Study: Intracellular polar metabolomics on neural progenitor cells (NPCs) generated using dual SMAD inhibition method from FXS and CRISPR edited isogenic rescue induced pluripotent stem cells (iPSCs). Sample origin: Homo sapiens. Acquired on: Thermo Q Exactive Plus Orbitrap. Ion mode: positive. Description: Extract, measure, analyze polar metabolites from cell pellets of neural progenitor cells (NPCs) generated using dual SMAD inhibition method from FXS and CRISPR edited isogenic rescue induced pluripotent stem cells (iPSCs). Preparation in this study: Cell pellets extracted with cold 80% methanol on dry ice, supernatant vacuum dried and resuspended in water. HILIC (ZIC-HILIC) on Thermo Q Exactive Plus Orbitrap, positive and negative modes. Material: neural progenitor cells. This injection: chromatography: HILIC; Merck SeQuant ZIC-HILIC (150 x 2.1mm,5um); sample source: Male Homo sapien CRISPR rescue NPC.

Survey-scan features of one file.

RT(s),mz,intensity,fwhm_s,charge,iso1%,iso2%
640,621.067,2.5e5,16,-,-,-
640,621.819,2.2e5,12,-,-,-
640,993.103,1.3e5,9,1,90,-
640,994.305,1.0e5,20,-,-,-
640,703.786,8.0e4,12,-,-,-
640,147.092,7.3e4,69,-,-,-
640,92.028,6.2e4,20,-,-,-
640,138.091,6.0e4,108,-,-,-
640,168.113,5.7e4,131,-,-,-
640,148.108,4.1e4,27,-,-,-
641,248.076,4.1e5,10,-,-,-
641,621.944,1.3e5,19,-,-,-
641,590.089,1.3e5,12,-,-,-
641,216.087,6.9e4,88,-,-,-
641,198.123,6.4e4,136,-,-,-
643,206.152,6.3e5,19,2,27,-
643,444.031,3.5e5,13,-,-,-
643,993.504,2.5e5,17,-,-,-
643,259.092,1.4e5,12,-,-,-
643,230.066,6.9e4,6,-,-,-
643,210.112,6.2e4,46,-,-,-
643,454.202,5.7e4,6,-,-,-
643,82.066,4.2e4,9,-,-,-
644,277.103,2.9e5,12,-,-,-
644,309.165,2.4e5,16,-,-,-
644,333.168,4.6e4,16,-,-,-
646,635.141,1.9e5,12,-,-,-
646,823.594,8.3e4,20,-,-,-
646,222.112,5.4e4,10,-,-,-
646,101.060,3.8e4,12,-,-,-
647,263.087,4.0e5,13,-,-,-
647,89.071,6.6e4,128,-,-,-
647,165.113,6.5e4,136,-,-,-
647,89.108,4.3e4,16,-,-,-
648,245.076,2.2e5,12,-,-,-
648,622.070,7.4e4,20,-,-,-
648,175.086,6.9e4,110,-,-,-
648,669.078,6.3e4,17,-,-,-
650,309.075,3.1e5,13,-,-,-
650,291.064,9.3e4,12,-,-,-
650,328.069,7.5e4,7,-,-,-
650,285.181,4.5e4,10,-,-,-
651,271.053,1.1e5,12,-,-,-
651,212.104,8.5e4,58,-,-,-
651,231.061,7.4e4,9,-,-,-
651,313.175,6.8e4,17,-,-,-
651,87.056,4.4e4,36,-,-,-
651,148.116,4.4e4,48,-,-,-
653,222.116,1.9e5,189,-,-,-
653,118.090,9.1e4,112,-,-,-
653,212.084,7.2e4,100,-,-,-
653,295.059,6.7e4,10,-,-,-
653,190.097,6.6e4,118,-,-,-
653,134.045,6.1e4,9,-,-,-
653,257.113,5.1e4,33,-,-,-
653,154.097,4.5e4,22,-,-,-
654,183.132,8.0e4,46,-,-,-
654,212.105,7.6e4,46,-,-,-
654,142.050,5.6e4,102,-,-,-
654,126.066,5.0e4,61,-,-,-
656,506.943,2.8e5,19,1,25,18
656,179.154,9.8e4,78,-,-,-
656,523.971,8.6e4,27,-,-,-
656,97.029,6.1e4,29,-,-,-
656,74.099,5.7e4,14,-,-,-
656,215.094,5.4e4,20,-,-,-
657,162.112,3.3e5,89,-,-,-
657,194.129,2.6e5,128,-,-,-
657,212.139,2.5e5,117,-,-,-
657,547.971,2.3e5,19,1,30,22
657,144.102,1.7e5,26,-,-,-
657,73.077,9.5e4,19,-,-,-
657,506.959,7.6e4,30,-,-,-
657,210.124,7.2e4,121,-,-,-
657,204.123,7.0e4,91,-,-,-
657,604.921,6.5e4,17,-,-,-
657,251.096,5.1e4,32,-,-,-
657,823.762,4.6e4,10,-,-,-
657,208.133,4.5e4,26,-,-,-
657,234.133,4.4e4,23,-,-,-
657,172.133,3.7e4,7,-,-,-
657,123.060,3.7e4,13,-,-,-
658,188.115,1.2e5,12,-,-,-
658,530.033,7.3e4,17,-,-,-
658,524.955,5.7e4,20,-,-,-
658,310.008,4.7e4,9,-,-,-
658,561.968,3.3e4,12,-,-,-
660,321.075,1.7e5,12,-,-,-
660,375.223,8.1e4,12,-,-,-
660,248.113,5.3e4,56,-,-,-
660,120.081,4.7e4,37,-,-,-
660,222.112,4.7e4,14,-,-,-
660,112.040,3.6e4,17,-,-,-
661,164.128,3.7e5,22,-,-,-
661,122.096,5.2e4,36,-,-,-
663,161.128,1.8e5,24,-,-,-
663,256.030,1.5e5,14,-,-,-
663,297.057,1.2e5,14,-,-,-
663,264.071,9.1e4,13,-,-,-
663,429.278,5.6e4,14,-,-,-
663,245.059,5.1e4,16,-,-,-
663,115.095,4.4e4,19,-,-,-
663,101.060,3.6e4,10,-,-,-
663,122.077,3.5e4,17,-,-,-
663,296.045,3.3e4,10,-,-,-
664,298.187,6.9e4,16,-,-,-
664,274.040,5.5e4,9,-,-,-
664,150.103,3.6e4,10,-,-,-
664,268.089,3.5e4,36,-,-,-
666,151.061,6.6e4,108,-,-,-
666,114.128,5.9e4,100,-,-,-
666,400.969,5.8e4,12,-,-,-
666,309.129,4.7e4,10,-,-,-
666,193.155,4.5e4,19,-,-,-
667,151.086,2.7e5,143,-,-,-
667,322.992,1.3e5,14,-,-,-
667,710.506,1.2e5,22,-,-,-
667,178.105,5.1e4,49,-,-,-
667,184.108,4.8e4,30,-,-,-
667,128.107,4.7e4,19,-,-,-
669,118.082,9.2e4,19,-,-,-
669,136.067,5.7e4,9,-,-,-
669,143.118,5.2e4,85,-,-,-
669,383.217,4.7e4,77,-,-,-
669,182.024,4.7e4,17,-,-,-
669,556.137,4.0e4,6,-,-,-
669,206.067,3.7e4,22,-,-,-
670,606.084,1.3e5,10,-,-,-
670,150.112,5.3e4,215,-,-,-
670,411.124,4.6e4,9,-,-,-
671,823.593,5.6e4,13,-,-,-
671,253.147,4.2e4,9,-,-,-
673,349.124,5.0e4,6,-,-,-
673,161.071,3.9e4,12,-,-,-
673,215.157,3.3e4,13,-,-,-
674,828.756,7.3e4,36,-,-,-
674,531.970,4.6e4,17,-,-,-
674,152.082,4.3e4,61,-,-,-
674,148.108,4.2e4,32,-,-,-
674,172.112,4.0e4,9,-,-,-
676,483.991,6.7e5,17,1,10,-
676,505.959,9.6e4,19,-,-,-
676,166.064,5.4e4,75,-,-,-
676,154.097,4.8e4,40,-,-,-
676,169.133,4.7e4,19,-,-,-
676,206.102,4.0e4,10,-,-,-
677,353.047,2.4e5,13,-,-,-
677,307.059,7.2e4,10,-,-,-
677,136.067,6.0e4,25,-,-,-
677,247.106,5.8e4,97,-,-,-
677,210.112,5.5e4,74,-,-,-
677,136.097,5.3e4,101,-,-,-
677,140.107,4.9e4,14,-,-,-
677,82.066,4.5e4,12,-,-,-
677,333.168,3.8e4,17,-,-,-
679,263.087,2.7e5,12,-,-,-
679,233.655,7.4e4,24,-,-,-
679,365.206,5.2e4,13,-,-,-
679,215.094,4.0e4,9,-,-,-
679,89.108,3.4e4,12,-,-,-
680,351.150,3.0e5,10,-,-,-
680,328.075,1.1e5,10,-,-,-
680,621.693,7.6e4,26,-,-,-
680,161.165,7.4e4,147,-,-,-
680,627.948,4.6e4,32,-,-,-
680,124.044,4.2e4,10,-,-,-
680,180.044,4.1e4,29,-,-,-
682,144.138,3.7e5,25,-,-,-
682,157.028,4.9e4,17,-,-,-
682,168.138,4.2e4,59,-,-,-
683,118.082,9.7e4,27,-,-,-
683,136.056,5.7e4,16,-,-,-
683,172.133,4.8e4,14,-,-,-
683,123.051,4.5e4,52,-,-,-
683,313.175,4.4e4,13,-,-,-
683,178.097,4.0e4,12,-,-,-
684,138.066,7.3e4,131,-,-,-
686,97.040,4.1e4,42,-,-,-
687,120.081,5.3e4,48,-,-,-
687,95.086,4.4e4,17,-,-,-
689,169.133,5.5e4,45,-,-,-
689,200.092,4.1e4,23,-,-,-
689,96.064,3.5e4,20,-,-,-
689,101.060,3.5e4,7,-,-,-
689,358.233,3.2e4,9,-,-,-
692,621.192,9.1e4,6,-,-,-
692,316.894,5.0e4,40,-,-,-
692,112.039,4.5e4,19,-,-,-
693,185.128,3.3e5,22,-,-,-
693,446.084,4.9e4,7,-,-,-
693,128.143,4.9e4,12,-,-,-
693,132.089,3.4e4,12,-,-,-
695,250.051,1.5e5,77,-,-,-
695,118.083,6.5e4,27,-,-,-
695,229.118,6.2e4,98,-,-,-
695,184.108,4.4e4,29,-,-,-
695,208.133,4.1e4,14,-,-,-
695,128.107,3.4e4,14,-,-,-
696,466.112,1.1e5,13,-,-,-
696,531.970,3.7e4,29,-,-,-
